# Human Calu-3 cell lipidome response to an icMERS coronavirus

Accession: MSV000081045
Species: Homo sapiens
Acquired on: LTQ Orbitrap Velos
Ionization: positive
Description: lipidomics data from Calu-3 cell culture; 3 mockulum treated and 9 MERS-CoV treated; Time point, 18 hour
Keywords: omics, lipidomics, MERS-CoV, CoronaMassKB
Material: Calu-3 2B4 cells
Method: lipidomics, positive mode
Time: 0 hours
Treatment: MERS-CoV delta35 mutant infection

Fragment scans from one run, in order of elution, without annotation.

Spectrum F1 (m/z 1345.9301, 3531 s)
m/z (Th) | 1315.6562 | 685.7127 | 341.3419 | 1187.9752 | 1074.9208 | 492.3403 | 808.7081 | 810.9320 | 833.6234 | 1327.8185 | 767.5413 | 627.7743 | 740.2896 | 691.4598 | 812.7897 | 1272.1996 | 736.7781 | 789.8707 | 1303.1254 | 1193.9756 | 1255.7203 | 721.7325
intensity | 100 | 85 | 75 | 68 | 61 | 60 | 58 | 55 | 41 | 39 | 39 | 39 | 36 | 34 | 34 | 32 | 22 | 19 | 18 | 18 | 16 | 16

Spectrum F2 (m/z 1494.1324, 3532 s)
m/z (Th) | 606.6752 | 747.5812 | 605.6041 | 607.5946 | 746.5594 | 748.5847
intensity | 100 | 76 | 72 | 50 | 47 | 39

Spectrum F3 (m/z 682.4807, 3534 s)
m/z (Th) | 665.5506 | 664.5842 | 584.4722 | 311.3691 | 673.7767 | 666.3539 | 544.7664 | 318.1738 | 627.5707 | 626.5047 | 508.5818 | 646.8343 | 557.7426 | 502.6982 | 376.4598 | 363.1290 | 180.1557 | 570.5040 | 558.5396 | 622.7484 | 174.0497 | 437.4236
intensity | 100 | 39 | 24 | 10 | 8 | 8 | 7 | 7 | 7 | 6 | 6 | 6 | 5 | 5 | 5 | 5 | 5 | 4 | 4 | 4 | 4 | 4

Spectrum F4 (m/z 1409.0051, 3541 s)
m/z (Th) | 1391.1494 | 1337.9813 | 846.5757 | 605.6551 | 784.7040 | 804.7849 | 837.7205 | 805.8539 | 811.7828 | 746.6211 | 1349.1969 | 870.9720 | 812.7697 | 1129.1707 | 909.8708 | 551.6249 | 1347.1732 | 719.8163 | 603.6216
intensity | 100 | 47 | 43 | 34 | 28 | 28 | 27 | 25 | 25 | 23 | 22 | 21 | 19 | 16 | 16 | 13 | 12 | 10 | 6

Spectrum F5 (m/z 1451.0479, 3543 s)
m/z (Th) | 606.7278 | 605.7480 | 747.8099 | 746.7141 | 748.7163 | 607.6176 | 749.6249 | 1390.9884 | 788.5248 | 734.6182 | 704.7956 | 787.5719 | 1395.3490 | 705.6158 | 563.7058 | 810.8018 | 970.9449 | 703.9226 | 969.9504 | 1432.7345 | 842.8445 | 1422.1112
intensity | 100 | 83 | 80 | 63 | 60 | 59 | 40 | 37 | 28 | 23 | 22 | 21 | 21 | 17 | 16 | 16 | 14 | 14 | 13 | 12 | 12 | 11

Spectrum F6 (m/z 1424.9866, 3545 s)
m/z (Th) | 836.5111 | 810.5570 | 1365.3998 | 1315.5594 | 537.5836 | 1407.0121 | 811.7888 | 857.5641 | 678.5913 | 781.7493 | 999.7590 | 1389.1271 | 575.5411 | 606.6868 | 789.8824 | 339.3389 | 806.7882 | 816.7616 | 831.8879 | 840.7266 | 970.8748 | 1389.8943
intensity | 100 | 96 | 78 | 76 | 74 | 71 | 66 | 63 | 54 | 48 | 45 | 42 | 39 | 39 | 38 | 37 | 35 | 33 | 33 | 30 | 30 | 30

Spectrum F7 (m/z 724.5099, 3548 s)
m/z (Th) | 364.2882 | 681.5894 | 361.2924 | 600.6639 | 706.5789 | 599.6458 | 577.6481 | 578.6622 | 386.2727 | 583.6625 | 266.3047 | 664.6950 | 665.6208 | 601.6012
intensity | 100 | 56 | 31 | 25 | 17 | 16 | 9 | 6 | 5 | 5 | 3 | 3 | 3 | 2

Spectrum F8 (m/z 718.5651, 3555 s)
m/z (Th) | 184.0726 | 340.2917 | 341.2943 | 339.2883 | 326.2758 | 325.2725 | 718.5706 | 327.2787 | 379.2788 | 354.3074
intensity | 100 | 17 | 11 | 11 | 5 | 3 | 3 | 3 | 3 | 2

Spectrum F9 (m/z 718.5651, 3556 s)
m/z (Th) | 379.2965 | 577.5831 | 378.3007 | 183.9938 | 380.2747 | 393.3221 | 700.6074 | 340.2997 | 392.3220 | 394.3066 | 339.3074 | 341.2774 | 699.6395 | 365.2709 | 364.2702 | 326.2744 | 366.3307 | 325.2794 | 478.3510 | 354.3501 | 327.2948
intensity | 100 | 80 | 68 | 57 | 52 | 34 | 31 | 26 | 23 | 19 | 17 | 15 | 11 | 10 | 9 | 7 | 5 | 5 | 4 | 3 | 3

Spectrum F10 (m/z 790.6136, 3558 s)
m/z (Th) | 183.9675 | 184.9693 | 185.9919 | 605.5708 | 747.6331 | 406.2919
intensity | 100 | 20 | 5 | 4 | 3 | 3

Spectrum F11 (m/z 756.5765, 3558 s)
m/z (Th) | 364.2917 | 365.2942 | 363.2884 | 393.2945 | 392.2932 | 394.2969 | 697.5159 | 615.5696 | 184.0728 | 391.3194 | 146.9815 | 95.0850 | 295.3181 | 294.3148 | 551.5465 | 573.4771 | 109.1008
intensity | 100 | 64 | 57 | 17 | 11 | 10 | 8 | 6 | 6 | 5 | 5 | 4 | 4 | 3 | 2 | 2 | 2

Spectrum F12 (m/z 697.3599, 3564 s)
m/z (Th) | 323.2832 | 680.2587 | 340.0285 | 305.3018 | 679.0625
intensity | 100 | 56 | 28 | 19 | 4

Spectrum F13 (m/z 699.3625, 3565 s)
m/z (Th) | 682.2479 | 323.3712 | 324.3480 | 325.3766 | 342.0694 | 340.0844 | 680.8599 | 307.3542 | 341.1219 | 679.1372
intensity | 100 | 77 | 41 | 39 | 18 | 14 | 9 | 8 | 8 | 2

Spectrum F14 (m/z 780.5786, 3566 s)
m/z (Th) | 639.6152 | 393.3291 | 392.3531 | 394.3022 | 418.3349 | 721.5828 | 762.6443 | 388.3325 | 390.3386 | 387.3137 | 389.3346 | 421.3546 | 761.6148 | 420.3781 | 391.4276 | 363.3424 | 422.3669 | 736.6101 | 497.3840 | 360.2938 | 364.2856 | 359.3031
intensity | 100 | 79 | 64 | 36 | 34 | 31 | 31 | 28 | 19 | 17 | 16 | 15 | 11 | 11 | 8 | 8 | 7 | 6 | 4 | 3 | 3 | 3

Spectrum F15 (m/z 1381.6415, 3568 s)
m/z (Th) | 814.7170 | 1321.6183 | 1336.8748 | 1346.1407 | 1344.1367 | 1339.9999 | 815.4723 | 1013.5137 | 1364.0881 | 462.2375 | 1320.1602 | 1031.3508 | 1016.7821 | 793.0242 | 789.4337 | 1111.9998 | 890.9824 | 1234.9594 | 1295.0343 | 1335.1504 | 917.8789 | 1352.7505
intensity | 100 | 45 | 33 | 24 | 23 | 21 | 19 | 17 | 16 | 16 | 15 | 15 | 13 | 13 | 12 | 12 | 9 | 8 | 8 | 8 | 8 | 8

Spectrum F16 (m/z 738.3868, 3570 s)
m/z (Th) | 695.6235 | 294.3164 | 295.3359 | 378.3069 | 400.3799 | 679.6164 | 597.6637 | 720.7369 | 414.3959 | 575.6785 | 615.6835 | 163.9528 | 694.6930 | 640.5688 | 613.6988 | 361.3969 | 459.3757 | 266.2970 | 296.3003
intensity | 100 | 12 | 11 | 9 | 6 | 4 | 3 | 3 | 3 | 3 | 3 | 3 | 3 | 3 | 3 | 3 | 2 | 2 | 2

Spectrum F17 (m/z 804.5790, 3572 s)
m/z (Th) | 184.0728 | 185.0764 | 413.3042 | 605.5490 | 359.2574 | 387.2886 | 142.1224 | 392.2914 | 446.3384 | 124.9995 | 95.0850 | 186.0772 | 119.0851 | 93.0694 | 131.0853 | 91.0537 | 121.1009 | 133.1009 | 294.3150 | 606.5517
intensity | 100 | 13 | 11 | 9 | 8 | 8 | 4 | 4 | 4 | 3 | 3 | 3 | 3 | 3 | 2 | 2 | 2 | 2 | 2 | 2

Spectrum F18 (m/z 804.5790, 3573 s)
m/z (Th) | 184.0401 | 446.3907 | 392.3601 | 605.6536 | 418.3637 | 786.6971 | 413.3814 | 760.6505 | 359.2999 | 387.3354 | 185.0199 | 785.7372 | 761.6423 | 444.3849 | 745.6302 | 663.6144 | 482.0641 | 680.6534 | 662.7203 | 619.6812 | 679.7142 | 294.3613
intensity | 100 | 94 | 79 | 59 | 48 | 39 | 34 | 23 | 16 | 14 | 13 | 9 | 8 | 7 | 7 | 7 | 4 | 4 | 4 | 4 | 3 | 3

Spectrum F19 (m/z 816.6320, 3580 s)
m/z (Th) | 184.0198 | 185.0194 | 631.6420 | 757.6072 | 185.9791 | 773.6355 | 693.5493 | 718.6662 | 798.7895 | 369.2426 | 432.4457 | 675.6019 | 605.7384
intensity | 100 | 25 | 19 | 16 | 10 | 8 | 8 | 3 | 3 | 2 | 2 | 2 | 2

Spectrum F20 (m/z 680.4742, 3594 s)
m/z (Th) | 662.5688 | 663.5015 | 624.3320 | 622.6934 | 583.6093 | 561.7373 | 645.5986 | 311.2628 | 635.4717 | 620.5222 | 671.6937 | 535.5215 | 557.6475 | 621.5124 | 644.6191 | 534.3060 | 609.7186 | 604.5855 | 618.0082 | 607.3773 | 544.7518 | 441.3624
intensity | 100 | 65 | 34 | 14 | 14 | 14 | 12 | 12 | 10 | 9 | 9 | 8 | 8 | 7 | 7 | 7 | 6 | 6 | 5 | 5 | 5 | 5

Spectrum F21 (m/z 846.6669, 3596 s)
m/z (Th) | 184.0726 | 787.5536 | 146.9813 | 663.5631 | 705.5684 | 641.5828 | 661.6094 | 164.0075 | 683.5820 | 120.9656 | 97.1004 | 124.9995 | 745.4698 | 704.5648 | 95.0850 | 111.1162 | 803.5469 | 786.5444 | 135.1166 | 109.1008 | 185.0747 | 399.1862
intensity | 100 | 54 | 38 | 32 | 26 | 18 | 16 | 9 | 6 | 4 | 4 | 4 | 3 | 3 | 3 | 3 | 3 | 3 | 2 | 2 | 2 | 2

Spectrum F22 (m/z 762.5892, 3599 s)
m/z (Th) | 184.0178 | 184.9845 | 663.5503 | 638.6794 | 637.6735 | 621.6779 | 186.0089 | 294.3267 | 577.6194
intensity | 100 | 12 | 8 | 8 | 5 | 3 | 3 | 3 | 2

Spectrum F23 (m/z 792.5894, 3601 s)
m/z (Th) | 406.3868 | 607.6757 | 387.3383 | 432.3834 | 774.7341 | 651.6639 | 733.6266 | 184.0360 | 606.6663 | 361.3338 | 605.6689 | 668.7399 | 749.6562 | 748.6282 | 185.0177 | 308.3450 | 186.0158
intensity | 100 | 41 | 38 | 32 | 16 | 14 | 9 | 9 | 7 | 6 | 5 | 3 | 3 | 2 | 2 | 2 | 2

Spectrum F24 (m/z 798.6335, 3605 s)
m/z (Th) | 184.0504 | 657.6997 | 739.6301 | 656.8701 | 738.6497 | 755.6931
intensity | 100 | 81 | 9 | 3 | 3 | 3

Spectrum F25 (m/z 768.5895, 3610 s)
m/z (Th) | 709.5117 | 184.0729 | 627.5266 | 768.5872 | 379.3195 | 563.5382 | 146.9815 | 164.0080 | 363.2883 | 605.5489 | 585.5222 | 725.5063 | 341.3040 | 670.4727 | 337.2726 | 391.3199 | 390.2764 | 120.9658 | 307.2986 | 406.3066 | 405.3351 | 393.3356
intensity | 100 | 64 | 35 | 32 | 31 | 26 | 23 | 18 | 15 | 12 | 11 | 10 | 9 | 8 | 7 | 6 | 5 | 5 | 3 | 3 | 2 | 2

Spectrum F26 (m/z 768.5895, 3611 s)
m/z (Th) | 709.6323 | 627.6400 | 390.3282 | 725.6570 | 406.3848 | 750.6293 | 379.3826 | 708.7394 | 432.3727 | 184.0090 | 670.5690 | 378.3443 | 363.3367
intensity | 100 | 65 | 17 | 12 | 10 | 7 | 5 | 5 | 4 | 4 | 4 | 3 | 3

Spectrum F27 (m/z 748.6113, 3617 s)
m/z (Th) | 184.0036 | 607.6042 | 184.9677 | 364.2540 | 185.9692 | 385.2775 | 730.6342 | 606.6732
intensity | 100 | 22 | 15 | 11 | 6 | 5 | 5 | 3

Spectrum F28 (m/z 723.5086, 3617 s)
m/z (Th) | 184.0726 | 146.9812 | 185.0766 | 186.0773 | 340.0039 | 599.4875 | 577.5038 | 577.5798 | 95.0849 | 327.1678 | 133.0842 | 135.1159
intensity | 100 | 48 | 26 | 16 | 11 | 10 | 7 | 3 | 3 | 2 | 2 | 2

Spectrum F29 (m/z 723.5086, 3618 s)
m/z (Th) | 599.5469 | 706.5616 | 705.7864 | 577.6754 | 183.9971 | 625.5912 | 664.5374 | 340.0868 | 185.0799 | 365.3032 | 704.7700 | 364.3664 | 665.6260 | 186.0407 | 538.1625 | 681.6439 | 349.4206 | 663.5682 | 399.3329 | 551.9807 | 679.5632 | 600.5682
intensity | 100 | 41 | 36 | 31 | 20 | 13 | 11 | 9 | 6 | 6 | 6 | 5 | 5 | 4 | 4 | 4 | 4 | 4 | 4 | 3 | 3 | 3

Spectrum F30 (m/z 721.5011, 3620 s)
m/z (Th) | 183.9661 | 184.9408 | 705.5240 | 704.7096 | 364.3347 | 663.5768 | 581.6329 | 662.6141 | 186.0115 | 703.7130 | 664.7568 | 359.3082 | 598.6058 | 623.7007 | 371.1099 | 677.5110 | 580.6902 | 679.5906
intensity | 100 | 24 | 13 | 12 | 10 | 8 | 6 | 6 | 5 | 5 | 4 | 4 | 4 | 4 | 3 | 2 | 2 | 2

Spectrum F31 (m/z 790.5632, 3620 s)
m/z (Th) | 605.6104 | 183.9939 | 184.9757 | 747.5826 | 186.0335 | 649.5776
intensity | 100 | 63 | 13 | 5 | 3 | 3

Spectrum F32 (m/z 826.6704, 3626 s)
m/z (Th) | 184.0726 | 185.0763 | 685.5499 | 783.5256 | 164.0077 | 120.9656 | 487.2199 | 222.0131 | 186.0769 | 335.3297 | 124.9994 | 605.5483 | 146.9814 | 627.5286 | 703.5612
intensity | 100 | 18 | 15 | 14 | 8 | 6 | 6 | 6 | 6 | 4 | 3 | 3 | 3 | 2 | 2

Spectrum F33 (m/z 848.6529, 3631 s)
m/z (Th) | 848.6548 | 184.0728 | 185.0764 | 124.9995 | 484.3242
intensity | 100 | 22 | 1 | 1 | 1

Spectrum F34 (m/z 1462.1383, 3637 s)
m/z (Th) | 731.6259 | 732.7169 | 730.6954 | 392.2914 | 983.0758 | 393.4662 | 954.2518 | 339.3071 | 590.9609 | 591.6959 | 394.3788 | 1444.3381 | 1149.9801 | 1276.0507 | 464.4856 | 1369.6345 | 713.8329 | 953.1399 | 729.7745 | 801.8853 | 1402.3278 | 1123.8751
intensity | 100 | 73 | 63 | 49 | 29 | 24 | 23 | 16 | 11 | 11 | 9 | 9 | 7 | 6 | 6 | 6 | 5 | 5 | 5 | 5 | 5 | 4

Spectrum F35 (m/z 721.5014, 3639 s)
m/z (Th) | 183.9720 | 184.9739 | 703.6127 | 580.5544 | 704.5136 | 661.5715
intensity | 100 | 8 | 5 | 4 | 4 | 2

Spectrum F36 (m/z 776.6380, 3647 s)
m/z (Th) | 184.0263 | 652.6884 | 184.9910 | 186.0005
intensity | 100 | 41 | 22 | 4

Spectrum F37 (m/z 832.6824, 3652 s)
m/z (Th) | 691.6497 | 447.3726 | 633.6756 | 773.6047 | 789.5526 | 418.3392 | 814.6988 | 448.3829 | 446.3118 | 183.9989 | 647.6866 | 823.4491 | 415.2964 | 386.3075 | 803.1227 | 803.7890 | 774.7092 | 444.4265 | 387.2819 | 745.6592 | 630.7629 | 385.3144
intensity | 100 | 24 | 22 | 21 | 18 | 18 | 16 | 14 | 14 | 14 | 14 | 9 | 8 | 7 | 6 | 6 | 6 | 5 | 5 | 4 | 3 | 3

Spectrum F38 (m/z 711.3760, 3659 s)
m/z (Th) | 337.3563 | 565.6281 | 694.3174 | 587.6400 | 591.6749 | 319.3456 | 340.0302 | 613.6314 | 590.6995 | 612.6621 | 693.1633 | 586.8925 | 692.4669 | 442.3375 | 441.3599 | 336.1109 | 223.1931
intensity | 100 | 98 | 58 | 43 | 29 | 25 | 24 | 13 | 12 | 11 | 6 | 5 | 5 | 3 | 3 | 2 | 2

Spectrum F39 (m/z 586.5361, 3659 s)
m/z (Th) | 586.5422 | 392.3855 | 264.2665 | 419.9709 | 116.0207 | 268.2357
intensity | 100 | 79 | 40 | 32 | 28 | 26

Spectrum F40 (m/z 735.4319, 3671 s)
m/z (Th) | 379.3798 | 361.3720 | 183.9833 | 321.9950 | 718.4847 | 594.6544 | 717.8499 | 637.5747 | 593.6364 | 611.5784 | 589.6974 | 592.6649 | 615.6869 | 495.4094 | 716.5354 | 378.1381 | 184.9776
intensity | 100 | 35 | 35 | 29 | 23 | 18 | 14 | 13 | 13 | 11 | 7 | 6 | 6 | 3 | 3 | 3 | 3

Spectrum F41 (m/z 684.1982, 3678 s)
m/z (Th) | 341.0168 | 355.0687 | 359.0273 | 221.0838 | 429.0873 | 149.0445 | 225.0422 | 281.0502 | 400.9832 | 207.0317 | 285.0089 | 147.0653 | 266.9983 | 239.0943 | 299.0606 | 475.0019 | 223.0630 | 415.0352 | 295.1022 | 418.9938 | 489.0537 | 324.9855
intensity | 100 | 56 | 46 | 40 | 37 | 20 | 18 | 18 | 15 | 13 | 12 | 12 | 10 | 8 | 8 | 6 | 5 | 3 | 3 | 3 | 2 | 2

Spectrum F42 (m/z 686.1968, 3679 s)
m/z (Th) | 343.0146 | 341.0166 | 431.0850 | 357.0666 | 355.0686 | 221.0837 | 342.0171 | 361.0252 | 429.0870 | 359.0271 | 356.0695 | 430.0877 | 149.0445 | 225.0423 | 360.0279 | 281.0499 | 223.0793 | 402.9810 | 147.0652 | 207.0318 | 222.0840 | 239.0941
intensity | 100 | 98 | 84 | 81 | 66 | 64 | 56 | 47 | 47 | 44 | 43 | 33 | 32 | 25 | 25 | 22 | 21 | 19 | 18 | 18 | 17 | 14

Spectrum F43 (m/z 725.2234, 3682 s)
m/z (Th) | 364.3239 | 681.5244 | 365.3166 | 666.5989 | 707.6832 | 361.2667 | 627.6594 | 682.6353 | 362.3946 | 706.6472 | 600.5897 | 601.5633 | 626.5825 | 579.6807 | 386.3244 | 351.3541 | 665.7666 | 708.4713 | 583.6143 | 459.3488 | 667.6303 | 689.7438
intensity | 100 | 49 | 44 | 38 | 30 | 29 | 23 | 23 | 21 | 20 | 20 | 15 | 9 | 9 | 6 | 6 | 5 | 5 | 4 | 4 | 4 | 4

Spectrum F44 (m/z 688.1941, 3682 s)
m/z (Th) | 343.0144 | 357.0664 | 344.0145 | 361.0250 | 342.0171 | 345.0119 | 341.0164 | 223.0800 | 221.0836 | 149.0443 | 431.0851 | 358.0667 | 433.0833 | 362.0251 | 359.0603 | 225.0427 | 360.0273 | 432.0861 | 356.0691 | 283.0470 | 363.0227 | 222.0841
intensity | 100 | 54 | 44 | 44 | 41 | 40 | 35 | 33 | 32 | 32 | 29 | 25 | 23 | 21 | 21 | 20 | 20 | 20 | 19 | 18 | 17 | 17

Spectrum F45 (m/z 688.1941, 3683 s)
m/z (Th) | 431.0745 | 433.0773 | 432.0808 | 430.1028 | 357.0670 | 343.0025 | 429.0813 | 359.0590 | 358.0426 | 343.9699 | 344.9721 | 356.0431 | 342.0729 | 341.0561 | 355.0403 | 671.6249 | 447.0850 | 670.9336 | 448.1371 | 223.0047 | 283.0664 | 221.0783
intensity | 100 | 91 | 60 | 28 | 21 | 18 | 16 | 11 | 10 | 8 | 8 | 7 | 6 | 6 | 6 | 4 | 4 | 4 | 3 | 3 | 2 | 2

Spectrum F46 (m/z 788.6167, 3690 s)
m/z (Th) | 183.9970 | 184.9765 | 322.3071 | 664.6644 | 770.7388 | 771.8568 | 691.5826
intensity | 100 | 10 | 4 | 3 | 2 | 2 | 2

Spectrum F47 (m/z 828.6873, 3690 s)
m/z (Th) | 184.0727 | 164.0079 | 687.5667 | 785.5432 | 120.9657 | 489.2366 | 335.3297 | 185.0763 | 665.5832 | 145.9974 | 463.2206 | 124.9993 | 705.5765 | 121.1008 | 473.2991 | 176.9915 | 95.0848
intensity | 100 | 24 | 21 | 20 | 18 | 10 | 8 | 4 | 4 | 3 | 3 | 3 | 3 | 2 | 2 | 2 | 2

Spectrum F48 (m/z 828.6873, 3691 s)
m/z (Th) | 785.5550 | 666.6737 | 687.5994 | 183.9527 | 629.5771 | 705.6100 | 442.3120 | 810.7365 | 786.3623 | 507.2602 | 769.6313 | 468.3294 | 489.2331
intensity | 100 | 24 | 17 | 9 | 8 | 8 | 7 | 4 | 4 | 3 | 3 | 3 | 2

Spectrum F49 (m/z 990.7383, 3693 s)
m/z (Th) | 972.8310 | 648.9086 | 973.7372 | 930.7303 | 810.9049 | 850.6289 | 808.8525 | 956.0743 | 931.7006 | 867.6879 | 828.8086 | 932.5694 | 675.8461 | 946.7594 | 826.6142 | 934.7250 | 860.5278 | 796.6438 | 590.6528 | 812.0044 | 385.4267 | 873.7893
intensity | 100 | 51 | 36 | 34 | 28 | 19 | 17 | 15 | 15 | 12 | 12 | 11 | 10 | 10 | 10 | 10 | 10 | 9 | 9 | 9 | 8 | 8

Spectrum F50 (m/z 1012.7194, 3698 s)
m/z (Th) | 1012.7228 | 850.6708 | 851.6755
intensity | 100 | 12 | 6

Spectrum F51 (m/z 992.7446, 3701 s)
m/z (Th) | 975.8126 | 974.8907 | 932.5982 | 933.6540 | 649.6758 | 934.8655 | 830.3380 | 577.5272 | 782.6266 | 810.8040 | 916.4924 | 797.7341 | 812.8419 | 961.4191 | 650.7543 | 910.5800 | 631.7264 | 668.6846 | 661.5951 | 984.3065 | 956.9656 | 770.7414
intensity | 100 | 73 | 56 | 32 | 24 | 21 | 20 | 19 | 18 | 18 | 15 | 14 | 13 | 12 | 11 | 10 | 10 | 10 | 10 | 9 | 9 | 9

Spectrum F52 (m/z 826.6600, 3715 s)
m/z (Th) | 183.9561 | 685.6885 | 627.6210 | 725.6339 | 767.6355 | 184.9217 | 221.9637 | 783.6416 | 641.7325 | 766.7395 | 808.7203 | 817.5045 | 185.9376 | 728.6659 | 605.7150
intensity | 100 | 62 | 28 | 10 | 7 | 7 | 6 | 3 | 3 | 2 | 2 | 2 | 2 | 2 | 2

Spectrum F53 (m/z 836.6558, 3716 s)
m/z (Th) | 777.6968 | 651.6280 | 776.8483 | 653.6886 | 695.6923 | 749.5139
intensity | 100 | 15 | 15 | 7 | 6 | 2

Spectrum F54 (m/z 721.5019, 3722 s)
m/z (Th) | 184.0071 | 580.6381 | 703.6610 | 185.0447 | 579.6478 | 702.8359 | 661.7264 | 704.7487 | 597.6414 | 623.6537 | 663.7092 | 581.3468 | 606.6744 | 685.8068 | 537.5753
intensity | 100 | 51 | 12 | 11 | 9 | 5 | 5 | 5 | 5 | 4 | 3 | 3 | 2 | 2 | 2

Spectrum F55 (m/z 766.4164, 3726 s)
m/z (Th) | 723.6260 | 707.5997 | 625.6287 | 668.6075 | 183.9957 | 748.7386 | 406.4537 | 428.4355 | 641.6910 | 603.7028 | 749.6926 | 643.6871 | 414.3250 | 642.8016
intensity | 100 | 39 | 22 | 19 | 7 | 5 | 4 | 4 | 4 | 3 | 3 | 3 | 2 | 2

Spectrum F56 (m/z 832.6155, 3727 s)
m/z (Th) | 474.4160 | 446.4016 | 814.6874 | 359.2688 | 387.3376 | 472.4261 | 420.3798 | 691.6246 | 789.6968 | 633.7164 | 183.9700 | 773.6359 | 647.7302 | 482.0942
intensity | 100 | 38 | 18 | 13 | 9 | 9 | 5 | 4 | 4 | 4 | 3 | 3 | 3 | 2

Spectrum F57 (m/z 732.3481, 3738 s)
m/z (Th) | 184.0031 | 591.6438 | 393.3466 | 714.7279 | 394.3367 | 392.3350 | 714.0029 | 340.3813 | 341.2642 | 365.3101
intensity | 100 | 41 | 11 | 9 | 8 | 7 | 5 | 4 | 3 | 2

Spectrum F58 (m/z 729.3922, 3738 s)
m/z (Th) | 353.4243 | 711.7288 | 712.4995 | 352.4350 | 335.4069 | 669.6083 | 710.7374 | 670.7215 | 342.1868 | 390.3479 | 365.4294 | 686.6810 | 391.3546 | 631.4210 | 545.7122 | 307.2656 | 344.0570 | 395.4074 | 683.7741 | 685.6219 | 309.2315 | 692.4503
intensity | 100 | 56 | 52 | 33 | 27 | 22 | 17 | 17 | 16 | 13 | 11 | 10 | 10 | 10 | 8 | 8 | 8 | 8 | 7 | 7 | 7 | 6

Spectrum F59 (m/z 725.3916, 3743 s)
m/z (Th) | 351.3231 | 708.2634 | 340.0082 | 333.4004 | 706.6979
intensity | 100 | 47 | 26 | 25 | 3

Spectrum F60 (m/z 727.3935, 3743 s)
m/z (Th) | 351.3817 | 710.4164 | 353.3844 | 352.4123 | 333.3946 | 342.0787 | 340.0826 | 709.4220 | 341.0714 | 668.6313 | 669.6376 | 440.0549 | 368.4224 | 153.1685 | 209.1871 | 237.2012 | 364.3831
intensity | 100 | 54 | 46 | 40 | 18 | 18 | 17 | 11 | 9 | 7 | 3 | 3 | 2 | 2 | 2 | 2 | 2

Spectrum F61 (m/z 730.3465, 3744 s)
m/z (Th) | 730.3480 | 633.5361 | 667.1178 | 407.6828 | 407.7511 | 668.4431 | 122.8548 | 98.9018 | 95.9137 | 606.8879 | 409.6594 | 286.7149 | 94.1223 | 249.1467 | 434.3072 | 181.1527 | 561.3522
intensity | 100 | 39 | 35 | 33 | 32 | 32 | 32 | 32 | 32 | 31 | 31 | 30 | 29 | 28 | 28 | 28 | 27

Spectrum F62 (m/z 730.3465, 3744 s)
m/z (Th) | 392.3354 | 393.3671 | 713.6951 | 364.2955 | 340.3877 | 339.3280 | 365.2623 | 368.4047 | 633.7867 | 184.0577 | 608.2543 | 669.6197 | 671.7914 | 448.5348 | 714.5303 | 712.6998 | 185.0957 | 695.8036 | 590.7222
intensity | 100 | 94 | 49 | 24 | 23 | 22 | 16 | 7 | 6 | 4 | 4 | 3 | 3 | 2 | 2 | 2 | 2 | 2 | 2

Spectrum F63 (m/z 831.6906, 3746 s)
m/z (Th) | 183.9697 | 788.6361 | 813.7135 | 669.7133 | 831.6949 | 787.6516 | 690.6429 | 668.7260 | 708.7171 | 707.6405 | 414.3904 | 772.7000
intensity | 100 | 35 | 31 | 14 | 7 | 5 | 5 | 4 | 3 | 3 | 2 | 2
